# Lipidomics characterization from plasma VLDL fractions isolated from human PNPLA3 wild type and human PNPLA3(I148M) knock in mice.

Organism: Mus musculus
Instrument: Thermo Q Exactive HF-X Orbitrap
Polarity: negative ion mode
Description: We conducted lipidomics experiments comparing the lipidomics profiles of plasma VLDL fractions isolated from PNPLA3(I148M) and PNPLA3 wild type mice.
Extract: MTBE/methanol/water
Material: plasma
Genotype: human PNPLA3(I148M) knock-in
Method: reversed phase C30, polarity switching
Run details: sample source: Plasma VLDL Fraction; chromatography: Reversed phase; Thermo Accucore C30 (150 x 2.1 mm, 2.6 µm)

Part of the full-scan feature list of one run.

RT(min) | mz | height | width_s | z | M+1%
25.44 | 303.8869 | 1.1e5 | 13 | - | -
25.44 | 239.9028 | 8.7e4 | 13 | - | -
25.44 | 301.8888 | 7.8e4 | 14 | - | -
25.44 | 288.1401 | 7.0e4 | 15 | - | -
25.47 | 212.9105 | 1.7e5 | 14 | - | -
25.50 | 249.1179 | 7.0e4 | 14 | - | -
25.51 | 221.8788 | 4.9e4 | 4 | - | -
25.53 | 249.0020 | 1.7e5 | 13 | - | -
25.54 | 224.8602 | 6.0e4 | 5 | - | -
25.57 | 356.9242 | 5.2e4 | 17 | - | -
25.60 | 243.0603 | 4.8e4 | 12 | - | -
25.60 | 301.5246 | 4.2e4 | 40 | - | -
25.62 | 248.9972 | 1.1e5 | 10 | - | -
25.62 | 224.8653 | 9.7e4 | 13 | - | -
25.62 | 231.1100 | 5.0e4 | 15 | - | -
25.63 | 285.9091 | 2.0e5 | 5 | - | -
25.63 | 365.8843 | 1.9e5 | 5 | - | -
25.63 | 363.8764 | 1.0e5 | 3 | - | -
25.63 | 275.8795 | 7.2e4 | 6 | - | -
25.63 | 337.9060 | 4.7e4 | 8 | - | -
25.63 | 259.1050 | 4.5e4 | 5 | - | -
25.63 | 335.8916 | 4.3e4 | 7 | - | -
25.65 | 249.0502 | 1.8e5 | 9 | - | -
25.65 | 224.8800 | 4.4e4 | 5 | - | -
25.68 | 233.1255 | 1.2e5 | 24 | - | -
25.71 | 544.8478 | 4.3e4 | 26 | - | -
25.72 | 301.1137 | 8.9e4 | 31 | - | -
25.74 | 224.8617 | 7.4e4 | 13 | - | -
25.74 | 248.9370 | 5.9e4 | 7 | - | -
25.75 | 434.8723 | 9.2e4 | 16 | - | -
25.75 | 226.9176 | 5.7e4 | 21 | - | -
25.75 | 638.8350 | 5.0e4 | 23 | - | -
25.75 | 247.7953 | 4.2e4 | 14 | - | -
25.77 | 429.1723 | 4.9e4 | 16 | - | -
25.79 | 215.8682 | 1.9e5 | 7 | - | -
25.79 | 217.8653 | 1.3e5 | 5 | - | -
25.79 | 203.0599 | 1.3e5 | 27 | - | -
25.79 | 227.8941 | 1.2e5 | 7 | - | -
25.79 | 469.7817 | 1.2e5 | 4 | - | -
25.79 | 239.9496 | 1.1e5 | 4 | - | -
25.79 | 273.0342 | 7.3e4 | 15 | - | -
25.79 | 207.8365 | 5.8e4 | 4 | - | -
25.82 | 229.0504 | 5.1e4 | 5 | - | -
25.83 | 248.9972 | 1.0e5 | 5 | - | -
25.85 | 440.8893 | 1.3e5 | 33 | - | -
25.85 | 502.8600 | 9.5e4 | 23 | - | -
25.88 | 570.8473 | 7.2e4 | 18 | - | -
25.89 | 612.8353 | 4.9e4 | 24 | - | -
25.94 | 372.9016 | 1.8e5 | 33 | - | -
25.94 | 248.9930 | 1.5e5 | 8 | - | -
25.94 | 508.8764 | 7.8e4 | 28 | - | -
26.00 | 249.0021 | 9.5e4 | 24 | - | -
26.06 | 393.9433 | 4.4e4 | 62 | - | -
26.10 | 225.8971 | 1.9e5 | 5 | - | -
26.10 | 248.9493 | 8.2e4 | 10 | - | -
26.10 | 272.8989 | 7.8e4 | 35 | - | -
26.27 | 224.8958 | 5.4e4 | 11 | - | -
26.38 | 248.9394 | 8.6e4 | 6 | - | -
26.42 | 272.0508 | 4.5e4 | 9 | - | -
26.47 | 249.0039 | 1.1e5 | 21 | - | -
26.47 | 239.0671 | 4.3e4 | 37 | - | -
26.57 | 249.0429 | 2.1e5 | 10 | - | -
26.57 | 215.8683 | 6.1e4 | 7 | - | -
26.59 | 202.9179 | 1.5e5 | 76 | - | -
26.59 | 225.8971 | 4.3e4 | 12 | - | -
26.61 | 248.9055 | 1.5e5 | 15 | - | -
26.64 | 246.8527 | 4.5e4 | 11 | - | -
26.65 | 249.0500 | 1.6e5 | 7 | - | -
26.70 | 224.8634 | 5.9e4 | 22 | - | -
26.78 | 248.9422 | 9.2e4 | 16 | - | -
26.79 | 256.8811 | 4.6e4 | 40 | - | -
26.87 | 249.0492 | 2.0e5 | 7 | - | -
26.90 | 248.9493 | 8.7e4 | 6 | - | -
26.94 | 225.8973 | 5.9e4 | 7 | - | -
26.99 | 248.9399 | 1.0e5 | 9 | - | -
26.99 | 249.0024 | 8.6e4 | 11 | - | -
27.00 | 224.8613 | 6.0e4 | 14 | - | -
27.02 | 334.8979 | 4.4e4 | 33 | - | -
27.12 | 249.0407 | 1.4e5 | 5 | - | -
27.12 | 248.9443 | 9.7e4 | 8 | - | -
27.15 | 266.9103 | 4.7e4 | 50 | - | -
27.17 | 249.0023 | 9.0e4 | 5 | - | -
27.21 | 297.9851 | 5.1e4 | 27 | - | -
27.29 | 249.0502 | 1.3e5 | 7 | - | -
27.35 | 248.8500 | 1.4e5 | 5 | - | -
27.35 | 324.8691 | 1.1e5 | 5 | - | -
27.35 | 273.0340 | 7.5e4 | 14 | - | -
27.36 | 207.8365 | 2.2e5 | 3 | - | -
27.36 | 229.9977 | 4.4e4 | 18 | - | -
27.38 | 227.9064 | 1.0e5 | 5 | - | -
27.38 | 258.8782 | 7.1e4 | 5 | - | -
27.38 | 224.8953 | 5.3e4 | 13 | - | -
27.39 | 225.9081 | 1.8e5 | 6 | - | -
27.39 | 334.8977 | 4.2e4 | 10 | - | -
27.41 | 343.9952 | 4.8e4 | 28 | - | -
27.42 | 248.9973 | 1.1e5 | 26 | - | -
27.42 | 210.8976 | 4.8e4 | 14 | - | -
27.46 | 214.8792 | 9.4e4 | 6 | - | -
27.46 | 239.9029 | 9.1e4 | 13 | - | -
27.46 | 326.8657 | 5.9e4 | 16 | - | -
27.46 | 226.8009 | 5.0e4 | 26 | - | -
27.46 | 207.9759 | 4.6e4 | 12 | - | -
27.46 | 426.8860 | 4.5e4 | 9 | - | -
27.49 | 248.9930 | 2.0e5 | 38 | - | -
27.53 | 325.1846 | 2.1e5 | 4 | - | -
27.53 | 285.9089 | 2.0e5 | 4 | - | -
27.53 | 247.1051 | 1.9e5 | 4 | - | -
27.53 | 250.9810 | 1.8e5 | 8 | - | -
27.53 | 275.0999 | 1.7e5 | 4 | - | -
27.53 | 392.8198 | 1.6e5 | 4 | - | -
27.53 | 247.9830 | 1.5e5 | 12 | - | -
27.53 | 256.8811 | 1.2e5 | 14 | - | -
27.53 | 301.5242 | 1.2e5 | 7 | - | -
27.53 | 204.9563 | 1.0e5 | 5 | - | -
27.53 | 242.1763 | 1.0e5 | 14 | - | -
27.60 | 248.8282 | 4.4e4 | 77 | - | -
27.64 | 356.8882 | 4.5e4 | 43 | - | -
27.65 | 257.9394 | 2.0e5 | 4 | - | -
27.65 | 390.8712 | 1.9e5 | 5 | - | -
27.65 | 273.0340 | 7.2e4 | 5 | - | -
27.71 | 312.9199 | 4.6e4 | 20 | - | -
27.73 | 224.8621 | 7.7e4 | 15 | - | -
27.73 | 371.8763 | 5.3e4 | 22 | - | -
27.77 | 209.9265 | 1.9e5 | 6 | - | -
27.77 | 273.0343 | 1.9e5 | 4 | - | -
27.77 | 285.9090 | 1.5e5 | 4 | - | -
27.77 | 247.1052 | 1.3e5 | 6 | - | -
27.77 | 210.8975 | 6.7e4 | 6 | - | -
27.77 | 258.8781 | 6.6e4 | 8 | - | -
27.85 | 262.9895 | 4.9e4 | 28 | - | -
27.87 | 229.9975 | 4.5e4 | 9 | - | -
27.91 | 250.9810 | 2.2e5 | 4 | - | -
27.91 | 227.0283 | 1.9e5 | 4 | - | -
27.91 | 247.9834 | 1.8e5 | 3 | - | -
27.91 | 248.9973 | 1.3e5 | 40 | - | -
27.91 | 272.0507 | 1.0e5 | 4 | - | -
27.91 | 349.8736 | 9.6e4 | 10 | - | -
27.91 | 239.9029 | 8.8e4 | 19 | - | -
27.96 | 207.9758 | 4.4e4 | 13 | - | -
27.98 | 249.0065 | 1.3e5 | 58 | - | -
28.05 | 346.8840 | 4.5e4 | 5 | - | -
28.11 | 335.8917 | 4.4e4 | 38 | - | -
28.13 | 508.8765 | 4.2e4 | 6 | - | -
28.16 | 348.8574 | 4.7e4 | 17 | - | -
28.16 | 229.0507 | 4.6e4 | 16 | - | -
28.19 | 362.9413 | 4.6e4 | 6 | - | -
28.20 | 356.8883 | 4.8e4 | 24 | - | -
28.22 | 279.0096 | 4.5e4 | 11 | - | -
28.25 | 224.8627 | 7.1e4 | 9 | - | -
28.26 | 346.9973 | 4.9e4 | 15 | - | -
28.28 | 249.9638 | 5.1e4 | 10 | - | -
28.29 | 353.9549 | 4.3e4 | 19 | - | -
28.31 | 248.9494 | 1.1e5 | 25 | - | -
28.31 | 312.9200 | 4.8e4 | 42 | - | -
28.37 | 248.9447 | 1.3e5 | 34 | - | -
28.41 | 249.2142 | 4.4e4 | 23 | - | -
28.44 | 249.0501 | 1.9e5 | 5 | - | -
28.44 | 272.8989 | 4.4e4 | 20 | - | -
28.46 | 514.8934 | 5.1e4 | 14 | - | -
28.47 | 248.7297 | 6.1e4 | 38 | - | -
28.49 | 248.9493 | 1.1e5 | 19 | - | -
28.50 | 248.9537 | 2.0e5 | 10 | - | -
28.50 | 225.8970 | 1.4e5 | 6 | - | -
28.50 | 348.8577 | 7.4e4 | 15 | - | -
28.50 | 250.9807 | 5.2e4 | 31 | - | -
28.50 | 209.9264 | 5.0e4 | 6 | - | -
28.58 | 247.7952 | 4.7e4 | 6 | - | -
28.63 | 249.9639 | 4.3e4 | 6 | - | -
28.66 | 248.9445 | 1.5e5 | 10 | - | -
28.66 | 250.9806 | 6.4e4 | 22 | - | -
28.66 | 247.1052 | 5.1e4 | 16 | - | -
28.66 | 250.1597 | 4.5e4 | 13 | - | -
28.67 | 224.8663 | 8.6e4 | 20 | - | -
28.69 | 249.0061 | 1.7e5 | 17 | - | -
28.69 | 249.0511 | 1.3e5 | 11 | - | -
28.70 | 248.8282 | 5.9e4 | 61 | - | -
28.75 | 331.9729 | 6.4e4 | 26 | - | -
28.75 | 394.8910 | 4.5e4 | 6 | - | -
28.75 | 335.8914 | 4.2e4 | 8 | - | -
28.82 | 224.8634 | 8.4e4 | 8 | - | -
28.82 | 348.8581 | 7.0e4 | 6 | - | -
28.82 | 246.8526 | 5.2e4 | 7 | - | -
28.82 | 239.0671 | 4.6e4 | 6 | - | -
28.85 | 239.9028 | 5.1e4 | 12 | - | -
28.88 | 248.9055 | 2.2e5 | 10 | - | -
28.93 | 440.8884 | 4.3e4 | 5 | - | -
